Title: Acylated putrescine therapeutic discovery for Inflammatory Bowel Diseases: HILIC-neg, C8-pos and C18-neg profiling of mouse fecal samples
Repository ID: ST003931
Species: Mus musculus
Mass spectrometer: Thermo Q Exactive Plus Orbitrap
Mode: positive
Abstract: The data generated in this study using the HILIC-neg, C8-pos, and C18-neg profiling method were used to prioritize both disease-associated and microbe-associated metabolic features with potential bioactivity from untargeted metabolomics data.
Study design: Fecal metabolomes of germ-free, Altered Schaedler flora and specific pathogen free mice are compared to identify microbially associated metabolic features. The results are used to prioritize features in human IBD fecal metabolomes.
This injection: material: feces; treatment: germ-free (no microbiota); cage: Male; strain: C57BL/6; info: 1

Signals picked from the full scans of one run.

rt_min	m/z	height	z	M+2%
3.59	456.317	1.5e7	1	4
3.61	226.180	1.9e7	1	1
3.61	266.172	6.7e6	1	1
3.61	244.191	5.9e6	1	-
3.61	500.343	1.6e6	1	5
3.63	695.378	1.9e6	1	10
3.64	228.196	2.5e7	1	1
3.64	282.204	1.7e7	1	1
3.64	544.369	1.2e6	1	6
3.64	250.178	3.8e6	1	-
3.65	378.212	1.2e6	1	-
3.65	276.196	5.4e6	1	2
3.65	316.188	2.8e6	1	3
3.67	466.316	1.2e6	1	5
3.68	331.002	2.3e6	1	11
3.68	327.008	7.5e6	1	94
3.68	298.199	1.4e6	1	-
3.72	514.359	1.6e7	1	6
3.72	395.290	1.6e6	1	-
3.73	361.285	4.0e6	1	2
3.73	280.188	2.2e6	1	-
3.73	401.277	2.7e6	1	3
3.73	558.385	1.4e6	1	6
3.73	379.295	8.1e6	1	3
3.73	428.301	1.8e6	1	-
3.75	394.226	2.8e6	1	4
3.75	488.275	3.2e6	-	-
3.76	533.326	6.0e6	1	4
3.76	383.327	2.2e6	1	-
3.76	516.299	1.2e6	1	-
3.81	258.206	5.2e6	1	1
3.81	280.188	2.2e6	1	-
3.81	415.211	1.3e6	1	-
3.81	432.238	1.1e6	1	-
3.81	274.274	1.2e7	1	2
3.81	256.227	1.2e6	1	-
3.81	430.316	2.1e6	1	4
3.82	572.400	1.1e7	1	7
3.84	567.318	1.9e6	1	6
3.84	381.311	1.7e6	1	-
3.85	277.180	3.0e6	1	2
3.85	221.117	4.4e6	1	-
3.86	288.289	4.0e7	1	2
3.86	494.348	1.3e6	1	5
3.86	296.219	1.0e7	1	2
3.87	228.196	1.7e7	1	-
3.87	242.211	3.3e6	1	-
3.88	239.161	1.7e6	-	-
3.88	230.248	4.7e6	1	-
3.89	300.289	1.9e6	-	-
3.89	579.318	1.4e6	1	7
3.91	294.206	4.7e6	1	-
3.91	390.248	3.9e6	1	3
3.91	244.263	2.9e6	1	-
3.91	630.442	9.0e6	1	8
3.91	368.279	3.3e6	1	3
3.92	456.331	6.2e6	1	4
3.93	304.284	7.7e6	1	2
3.93	430.888	2.8e6	1	72
3.93	452.870	1.4e6	1	81
3.93	428.891	1.3e6	-	-
3.93	343.295	2.9e6	1	3
3.93	365.277	1.3e6	1	-
3.94	382.295	3.2e6	1	3
3.94	304.299	2.2e6	1	-
3.96	442.352	2.5e6	1	-
3.97	249.182	2.6e6	1	-
4.00	688.484	5.0e6	1	10
4.01	235.169	1.2e6	1	-
4.01	299.162	5.0e6	1	2
4.02	277.180	3.2e6	1	-
4.02	221.117	1.5e6	1	-
4.02	302.305	2.4e7	1	2
4.03	370.295	1.6e6	1	-
4.04	404.264	7.2e6	1	4
4.06	279.159	1.6e7	1	2
4.06	284.222	2.2e6	-	-
4.06	301.141	3.9e6	1	-
4.07	258.279	5.4e6	1	1
4.07	453.368	1.5e6	1	5
4.07	249.185	1.5e6	1	-
4.07	259.190	1.5e6	1	-
4.09	316.321	1.4e7	1	2
4.09	746.526	2.6e6	1	11
4.10	393.261	1.3e6	1	-
4.10	310.201	1.4e6	1	-
4.11	396.311	1.7e6	1	3
4.12	328.321	4.4e6	1	2
4.14	267.172	2.3e6	1	-
4.16	272.295	1.3e6	1	-
4.16	368.316	1.2e6	1	-
4.16	372.311	1.2e6	1	-
4.18	332.331	1.7e6	1	3
4.19	285.206	1.6e6	1	-
4.19	399.251	4.2e6	1	3
4.19	332.316	2.8e6	1	2
4.19	411.301	1.5e6	2	-
4.22	295.227	2.5e6	1	3
4.22	340.282	1.6e6	1	-
4.22	277.216	1.3e6	1	-
4.22	318.300	4.1e6	1	2
4.22	297.204	2.9e6	1	2
4.23	354.336	2.0e6	1	3
4.24	310.237	3.4e6	1	2
4.26	371.326	1.2e6	1	-
4.26	322.272	1.1e6	1	-
4.26	330.210	2.9e6	1	5
4.26	300.290	1.6e6	1	-
4.29	304.248	2.0e6	-	-
4.32	279.232	3.0e6	1	-
4.32	395.277	2.4e6	1	4
4.32	330.337	6.1e7	1	2
4.33	284.331	1.3e6	1	-
4.33	287.222	1.2e6	-	-
4.34	440.322	1.5e6	-	-
4.37	394.329	1.4e6	-	-
4.37	372.347	1.2e6	1	-
4.39	302.305	1.3e6	1	-
4.39	286.310	7.5e6	1	2
4.43	424.342	2.7e6	1	4
4.44	236.071	9.3e6	-	-
4.44	392.313	1.8e6	1	3
4.46	402.358	4.3e6	1	4
4.48	356.352	1.1e7	1	3
4.48	281.247	1.6e6	1	-
4.50	634.453	1.4e6	-	-
4.51	326.269	2.1e6	1	3
4.52	502.374	1.4e7	1	5
4.52	370.295	1.0e7	1	3
4.52	546.400	8.1e6	1	7
4.52	590.426	3.5e6	1	8
4.52	397.295	2.1e6	1	4
4.52	228.232	1.4e6	1	-
4.52	458.348	1.6e7	1	5
4.52	414.321	1.5e7	1	4
4.53	344.225	2.1e6	1	2
4.54	394.329	1.4e6	1	-
4.55	368.316	1.2e6	1	7
4.55	312.326	1.5e6	1	-
4.56	400.342	1.9e6	1	2
4.62	251.047	1.3e6	1	-
4.67	375.250	2.6e7	1	3
4.67	353.268	1.4e7	1	3
4.67	261.221	1.6e6	1	-
4.67	335.258	1.5e6	1	-
4.67	391.224	1.2e6	-	-
4.67	384.310	1.2e6	1	-
4.68	325.235	3.9e7	1	2
4.68	303.253	2.0e7	1	2
4.68	285.242	1.4e7	1	2
4.68	627.480	4.2e6	1	9
4.68	320.279	3.8e6	1	-
4.68	341.209	1.5e6	1	8
4.68	538.317	2.1e6	1	6
4.69	520.339	1.2e7	1	5
4.71	468.389	3.7e6	1	-
4.71	809.516	2.1e6	1	-
4.71	380.336	2.1e6	-	-
4.72	507.271	6.0e7	-	-
4.72	523.245	8.7e6	1	-
4.73	528.312	1.2e7	-	-
4.73	509.277	4.0e6	-	-
4.74	1012.595	1.5e6	-	-
4.74	518.338	3.5e6	1	-
4.74	468.283	1.8e6	1	-
4.74	569.339	1.6e6	1	-
4.75	543.343	4.4e7	1	7
4.75	996.591	1.2e6	-	-
4.75	502.316	1.1e9	1	6
4.75	485.290	5.8e8	1	6
4.75	986.598	5.9e7	1	24
4.75	337.201	3.1e7	1	3
4.75	991.553	2.0e7	1	23
4.75	319.190	2.5e6	1	-
4.75	1008.531	1.2e6	1	-
4.76	467.279	5.6e6	-	-
4.76	351.180	5.3e6	1	-
4.76	556.442	1.9e6	1	-
4.76	512.289	1.2e6	-	-
4.76	994.586	2.8e6	1	-
4.76	512.415	2.4e6	1	-
4.76	1007.527	1.8e6	-	-
4.76	559.383	1.4e6	-	-
4.77	311.258	2.9e6	1	-
4.77	530.346	1.9e6	-	-
4.77	600.467	1.1e6	1	-
4.77	516.331	5.2e7	1	-
4.77	542.327	2.9e6	-	-
4.78	508.274	1.9e7	-	-
4.78	329.268	8.1e6	1	-
4.78	424.363	3.8e6	1	-
4.78	527.316	3.5e6	-	-
4.78	558.379	3.1e6	-	-
4.78	511.286	3.1e6	-	-
4.78	546.324	1.2e6	-	-
4.78	358.368	1.0e7	1	-
4.78	529.315	4.3e6	-	-
4.78	358.240	1.5e6	-	-
4.78	584.394	1.4e6	1	-
4.78	835.532	1.3e6	1	-
